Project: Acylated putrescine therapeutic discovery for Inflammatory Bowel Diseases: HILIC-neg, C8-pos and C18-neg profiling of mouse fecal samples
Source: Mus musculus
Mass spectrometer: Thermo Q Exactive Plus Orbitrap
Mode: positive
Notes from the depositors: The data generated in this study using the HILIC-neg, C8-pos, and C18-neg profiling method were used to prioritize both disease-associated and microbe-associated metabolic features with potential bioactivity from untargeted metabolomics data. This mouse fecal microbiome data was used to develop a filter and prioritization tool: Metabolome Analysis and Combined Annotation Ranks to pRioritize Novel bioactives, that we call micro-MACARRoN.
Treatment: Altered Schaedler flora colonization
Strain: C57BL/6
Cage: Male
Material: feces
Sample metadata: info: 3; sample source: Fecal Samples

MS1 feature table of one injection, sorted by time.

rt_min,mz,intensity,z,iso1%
0.35,449.153,6.6e5,1,22
0.48,238.066,2.8e5,-,-
0.53,237.074,6.7e5,-,-
0.56,251.159,9.3e5,1,11
0.56,297.106,6.4e5,1,12
0.56,274.139,4.2e5,1,12
0.56,294.166,3.7e5,1,12
0.56,392.177,2.8e5,1,18
0.56,510.178,2.5e5,1,21
0.57,357.248,6.8e5,1,19
0.57,252.045,5.0e5,1,11
0.57,348.125,4.1e5,1,15
0.57,309.165,4.7e5,1,14
0.57,319.149,2.6e5,1,11
0.58,346.089,9.3e5,-,-
0.58,464.186,5.8e5,1,20
0.58,262.068,4.9e5,-,-
0.58,244.140,7.0e5,1,10
0.58,259.068,4.6e5,1,11
0.58,226.951,4.2e5,-,-
0.58,246.094,1.1e6,1,9
0.58,319.160,7.4e5,1,10
0.58,266.159,7.3e5,1,10
0.58,301.150,6.1e5,-,-
0.58,258.155,4.6e5,1,9
0.58,491.246,4.0e5,1,24
0.59,227.079,1.2e6,-,-
0.59,228.145,8.7e5,-,-
0.59,527.157,8.0e5,1,17
0.59,522.202,7.8e5,1,21
0.59,243.094,7.7e5,1,13
0.59,225.131,2.3e5,-,-
0.59,236.149,1.0e6,1,11
0.59,356.217,6.9e5,1,19
0.59,328.078,4.9e5,-,-
0.60,327.115,8.4e5,-,-
0.60,312.104,7.6e5,-,-
0.60,258.130,3.3e5,-,-
0.60,343.090,2.9e5,-,-
0.60,365.104,2.4e5,-,-
0.60,530.151,2.4e5,-,-
0.60,266.095,2.3e5,-,-
0.60,264.144,4.7e5,-,-
0.60,341.110,3.2e5,-,-
0.60,325.112,2.7e5,-,-
0.60,393.168,2.6e5,-,-
0.61,342.139,1.2e6,1,16
0.61,229.129,2.6e5,-,-
0.61,305.134,4.7e5,-,-
0.61,303.118,4.4e5,-,-
0.61,314.120,2.7e5,-,-
0.61,248.149,2.4e5,-,-
0.62,235.118,1.2e6,1,14
0.62,313.175,3.8e5,-,-
0.62,281.185,3.7e5,-,-
0.62,516.191,3.3e5,-,-
0.62,299.160,3.2e5,-,-
0.62,299.127,2.3e5,-,-
0.62,256.176,7.9e5,1,16
0.62,317.149,6.1e5,-,-
0.62,494.209,5.7e5,-,-
0.62,287.142,5.4e5,1,16
0.62,472.144,5.0e5,1,22
0.62,354.154,4.6e5,1,19
0.62,327.095,4.2e5,1,20
0.62,291.133,4.0e5,1,28
0.62,280.091,3.7e5,-,-
0.62,280.165,3.5e5,-,-
0.62,257.100,3.2e5,-,-
0.62,237.159,3.0e5,-,-
0.62,398.228,1.0e6,-,-
0.62,539.322,7.6e5,1,29
0.62,289.139,6.6e5,-,-
0.62,269.149,5.6e5,1,17
0.62,240.123,5.5e5,-,-
0.62,274.091,4.6e5,-,-
0.62,266.186,4.1e5,-,-
0.62,294.181,4.0e5,-,-
0.62,470.186,3.9e5,-,-
0.62,320.170,3.5e5,-,-
0.62,259.128,3.4e5,-,-
0.62,439.242,2.9e5,-,-
0.63,226.155,6.2e5,1,14
0.63,325.137,5.6e5,-,-
0.63,251.136,4.9e5,-,-
0.63,304.165,3.3e5,-,-
0.63,283.165,3.0e5,-,-
0.63,285.101,2.9e5,-,-
0.63,271.139,9.8e5,1,12
0.63,260.053,3.6e5,-,-
0.63,263.232,3.6e5,-,-
0.64,244.079,1.1e6,1,9
0.64,399.232,2.4e5,-,-
0.65,269.111,5.8e5,-,-
0.65,252.084,5.2e5,-,-
0.65,228.084,5.1e5,-,-
0.65,437.126,4.2e5,-,-
0.65,334.092,4.2e5,-,-
0.65,234.084,4.1e5,-,-
0.65,258.109,2.9e5,-,-
0.65,295.126,6.4e5,1,14
0.66,286.068,5.8e5,1,23
0.66,248.100,6.9e5,-,-
0.66,335.094,2.6e5,-,-
0.67,268.117,3.4e5,-,-
0.67,267.084,2.3e5,-,-
0.67,293.111,2.3e5,-,-
0.67,249.084,5.1e5,-,-
0.67,284.196,5.0e5,-,-
0.68,298.089,4.6e5,-,-
0.68,479.158,4.0e5,-,-
0.68,285.144,3.7e5,-,-
0.68,230.102,9.1e5,-,-
0.68,242.099,5.6e5,-,-
0.68,266.123,3.4e5,-,-
0.68,307.139,2.7e5,-,-
0.68,241.104,2.6e5,-,-
0.68,348.176,2.6e5,-,-
0.69,246.206,1.3e6,-,-
0.69,265.154,1.3e6,-,-
0.69,359.163,1.1e6,1,30
0.69,407.228,9.7e5,-,-
0.69,362.207,7.7e5,-,-
0.69,269.131,7.4e5,-,-
0.69,354.201,6.7e5,-,-
0.69,335.159,5.9e5,-,-
0.69,352.222,5.7e5,-,-
0.69,307.165,5.5e5,-,-
0.69,375.190,5.5e5,-,-
0.69,320.196,5.5e5,-,-
0.69,334.212,5.4e5,-,-
0.69,340.186,5.4e5,-,-
0.69,294.100,5.4e5,-,-
0.69,353.170,5.1e5,-,-
0.69,281.112,5.0e5,-,-
0.69,469.253,4.7e5,-,-
0.69,319.201,4.6e5,-,-
0.69,272.124,4.4e5,-,-
0.69,339.154,4.4e5,-,-
0.69,337.175,4.2e5,-,-
0.69,296.160,3.9e5,-,-
0.69,285.155,3.9e5,-,-
0.69,481.193,3.7e5,-,-
0.69,325.175,3.6e5,-,-
0.69,334.175,3.5e5,-,-
0.69,437.095,3.5e5,-,-
0.69,273.144,3.4e5,-,-
0.69,419.190,3.4e5,-,-
0.69,263.102,3.4e5,-,-
0.69,228.068,3.4e5,-,-
0.69,562.342,3.3e5,-,-
0.69,378.165,3.2e5,-,-
0.69,342.165,3.1e5,-,-
0.69,584.356,3.1e5,-,-
0.69,455.249,3.1e5,-,-
0.69,377.170,3.1e5,-,-
0.69,225.075,3.1e5,-,-
0.69,349.175,3.0e5,-,-
0.69,301.118,3.0e5,-,-
0.69,347.159,2.9e5,-,-
0.69,233.113,2.9e5,-,-
0.69,238.107,2.9e5,-,-
0.69,434.226,2.8e5,-,-
0.69,290.133,2.7e5,-,-
0.69,376.186,2.5e5,-,-
0.69,284.110,2.4e5,-,-
0.69,423.198,2.3e5,-,-
0.69,448.204,1.4e6,-,-
0.69,521.158,1.3e6,1,29
0.69,377.145,1.3e6,1,17
0.69,294.154,1.2e6,-,-
0.69,324.155,1.2e6,-,-
0.69,462.267,1.2e6,1,26
0.69,281.149,1.2e6,-,-
0.69,452.192,1.1e6,1,19
0.69,322.212,1.1e6,1,21
0.69,394.150,1.0e6,-,-
0.69,324.191,9.8e5,-,-
0.69,518.261,9.6e5,1,32
0.69,609.250,9.1e5,-,-
0.69,247.128,8.9e5,-,-
0.69,520.332,7.4e5,-,-
0.69,338.207,7.2e5,-,-
0.69,304.150,7.0e5,-,-
0.69,306.263,7.0e5,-,-
0.69,531.310,6.8e5,-,-
0.69,260.222,6.8e5,-,-
0.69,326.207,5.9e5,-,-
0.69,388.253,5.7e5,-,-
0.69,255.133,5.5e5,-,-
0.69,318.165,5.4e5,-,-
0.69,323.160,5.2e5,-,-
0.69,368.217,5.1e5,-,-
0.69,306.181,5.1e5,-,-
0.69,361.171,5.0e5,-,-
0.69,330.165,4.9e5,-,-
0.69,229.118,4.8e5,-,-
0.69,344.181,4.6e5,-,-
0.69,343.161,4.6e5,-,-
0.69,448.153,4.6e5,-,-
0.69,253.154,4.5e5,-,-
0.69,239.148,4.4e5,-,-
0.69,491.148,4.4e5,-,-
0.69,414.201,4.3e5,-,-
0.69,249.111,4.2e5,-,-
0.69,288.191,4.0e5,-,-
0.69,377.190,4.0e5,-,-
0.69,399.259,4.0e5,-,-
0.69,344.227,3.9e5,-,-
0.69,344.196,3.9e5,-,-
0.69,404.228,3.8e5,-,-
0.69,349.139,3.8e5,-,-
0.69,454.232,3.7e5,-,-
0.69,427.218,3.7e5,-,-
0.69,351.154,3.7e5,-,-
0.69,393.222,3.7e5,-,-
0.69,352.186,3.7e5,-,-
0.69,355.186,3.6e5,-,-
0.69,366.180,3.5e5,-,-
0.69,652.410,3.5e5,-,-
0.69,630.307,3.3e5,-,-
0.69,318.154,3.3e5,-,-
0.69,402.234,3.3e5,-,-
0.69,596.254,3.2e5,-,-
0.69,267.112,3.1e5,-,-
0.69,593.254,3.1e5,-,-
0.69,378.202,3.1e5,-,-
0.69,649.274,3.0e5,-,-
0.69,328.223,3.0e5,-,-
0.69,354.212,3.0e5,-,-
0.69,235.144,3.0e5,-,-
0.69,341.207,3.0e5,-,-
0.69,346.176,2.9e5,-,-
0.69,310.128,2.9e5,-,-
0.69,388.196,2.9e5,-,-
0.69,342.212,2.9e5,-,-
0.69,281.091,2.9e5,-,-
0.69,267.170,2.9e5,-,-
0.69,386.238,2.8e5,-,-
0.69,300.201,2.8e5,-,-
0.69,354.183,2.8e5,-,-
0.69,283.174,2.8e5,-,-
0.69,330.154,2.8e5,-,-
0.69,237.123,2.7e5,-,-
0.69,392.181,2.7e5,-,-
0.69,370.207,2.7e5,-,-
0.69,396.212,2.7e5,-,-
0.69,478.263,2.6e5,-,-
0.69,343.186,2.6e5,-,-
0.69,305.149,2.4e5,-,-
0.69,257.149,2.3e5,-,-
0.69,446.260,2.3e5,-,-
0.69,353.080,2.3e5,-,-
0.70,278.232,1.3e6,-,-
0.70,231.170,1.2e6,-,-
0.70,274.237,1.1e6,-,-
0.70,292.248,1.0e6,-,-
0.70,286.139,1.0e6,-,-
0.70,303.133,9.1e5,1,32
0.70,304.175,8.8e5,-,-
0.70,276.107,8.3e5,-,-
0.70,348.155,7.5e5,-,-
0.70,432.280,7.5e5,-,-
0.70,276.144,7.4e5,-,-
0.70,326.170,7.3e5,1,33
0.70,727.349,7.2e5,1,40
0.70,516.153,7.2e5,-,-
0.70,239.139,7.1e5,-,-
0.70,539.322,7.0e5,1,55
0.70,564.358,6.7e5,-,-
0.70,350.207,6.4e5,-,-
0.70,476.306,6.3e5,-,-
0.70,391.206,6.2e5,-,-
0.70,316.150,5.9e5,-,-
0.70,444.280,5.9e5,-,-
0.70,535.274,5.5e5,-,-
0.70,435.164,5.5e5,-,-
0.70,510.233,5.3e5,-,-
0.70,453.343,5.3e5,-,-
0.70,358.196,5.2e5,-,-
0.70,364.186,5.1e5,-,-
0.70,245.185,4.9e5,-,-
0.70,322.175,4.8e5,-,-
0.70,233.149,4.8e5,-,-
0.70,288.253,4.7e5,-,-
0.70,356.227,4.5e5,-,-
0.70,365.191,4.5e5,-,-
0.70,538.281,4.4e5,1,53
0.70,410.173,4.4e5,-,-
0.70,293.149,4.4e5,-,-
0.70,357.147,4.3e5,-,-
0.70,425.191,4.3e5,-,-
0.70,300.144,4.3e5,-,-
0.70,261.144,4.2e5,-,-
0.70,512.269,4.2e5,-,-
0.70,397.207,4.1e5,-,-
0.70,346.212,4.1e5,-,-
0.70,280.117,4.0e5,-,-
0.70,279.170,4.0e5,-,-
0.70,244.118,4.0e5,-,-
0.70,515.284,4.0e5,-,-
0.70,332.196,4.0e5,-,-
0.70,321.144,3.9e5,-,-
0.70,333.144,3.9e5,-,-
0.70,371.193,3.8e5,-,-
0.70,608.384,3.8e5,-,-
0.70,480.249,3.7e5,-,-
0.70,392.228,3.7e5,-,-
0.70,326.160,3.6e5,-,-
0.70,395.180,3.5e5,-,-
0.70,421.207,3.5e5,-,-
0.70,357.212,3.4e5,-,-
0.70,519.281,3.4e5,-,-
0.70,350.170,3.4e5,-,-
0.70,520.270,3.4e5,-,-
0.70,312.154,3.4e5,-,-
0.70,439.183,3.2e5,-,-
0.70,385.219,3.2e5,-,-
0.70,264.216,3.2e5,-,-
0.70,350.217,3.0e5,-,-
0.70,514.283,3.0e5,-,-
0.70,334.160,3.0e5,-,-
0.70,346.197,3.0e5,-,-
0.70,406.244,3.0e5,-,-
0.70,256.190,2.9e5,-,-
0.70,283.128,2.9e5,-,-
0.70,417.153,2.9e5,-,-
0.70,364.196,2.9e5,-,-
0.70,324.144,2.8e5,-,-
0.70,414.234,2.8e5,-,-
0.70,606.368,2.7e5,-,-
0.70,313.137,2.7e5,-,-
0.70,300.191,2.7e5,-,-
0.70,271.128,2.6e5,-,-
0.70,416.193,2.5e5,-,-
0.70,302.207,2.4e5,-,-
0.70,352.197,2.4e5,-,-
0.70,314.159,2.4e5,-,-
0.70,382.196,2.3e5,-,-
0.70,220.118,1.3e6,-,-
0.70,310.175,1.0e6,-,-
0.70,367.149,9.5e5,-,-
0.70,563.321,7.9e5,-,-
0.70,295.165,7.7e5,-,-
0.70,477.270,7.6e5,-,-
0.70,529.294,7.2e5,1,44
0.70,225.123,6.8e5,-,-
0.70,227.127,6.5e5,-,-
0.70,348.201,6.4e5,-,-
0.70,279.133,6.3e5,-,-
0.70,321.217,6.3e5,-,-
0.70,357.178,6.1e5,-,-
0.70,400.253,5.6e5,-,-
0.70,300.155,5.3e5,-,-
0.70,232.154,5.3e5,-,-
0.70,567.281,5.2e5,-,-
0.70,328.139,4.9e5,-,-
0.70,258.206,4.7e5,-,-
0.70,336.191,4.7e5,-,-
0.70,380.217,4.6e5,-,-
0.70,401.203,4.6e5,-,-
0.70,292.175,4.6e5,-,-
0.70,229.104,4.6e5,-,-
0.70,337.212,4.4e5,-,-
0.70,362.217,4.4e5,-,-
0.70,338.170,4.3e5,-,-
0.70,364.222,4.3e5,-,-
0.70,309.144,4.2e5,-,-
0.70,360.191,4.1e5,-,-
0.70,332.170,4.1e5,-,-
0.70,414.168,4.1e5,-,-
0.70,515.315,3.9e5,-,-
0.70,346.186,3.9e5,-,-
0.70,260.149,3.8e5,-,-
0.70,234.133,3.7e5,-,-
0.70,381.212,3.6e5,-,-
0.70,383.192,3.6e5,-,-
0.70,226.118,3.5e5,-,-
0.70,332.217,3.5e5,-,-
0.70,242.186,3.5e5,-,-
0.70,584.308,3.4e5,-,-
0.70,598.335,3.4e5,-,-
0.70,366.202,3.3e5,-,-
0.70,306.154,3.3e5,-,-
0.70,317.113,3.3e5,-,-
0.70,341.170,3.3e5,-,-
0.70,244.154,3.2e5,-,-
0.70,320.279,3.2e5,-,-
0.70,474.290,3.1e5,-,-
0.70,242.150,3.0e5,-,-
0.70,448.218,3.0e5,-,-
0.70,387.189,2.9e5,-,-
0.70,283.107,2.8e5,-,-
0.70,384.176,2.8e5,-,-
0.70,251.175,2.8e5,-,-
0.70,339.191,2.8e5,-,-
0.70,342.155,2.8e5,-,-
0.70,305.160,2.7e5,-,-
0.70,437.170,2.6e5,-,-
0.70,462.220,2.5e5,-,-
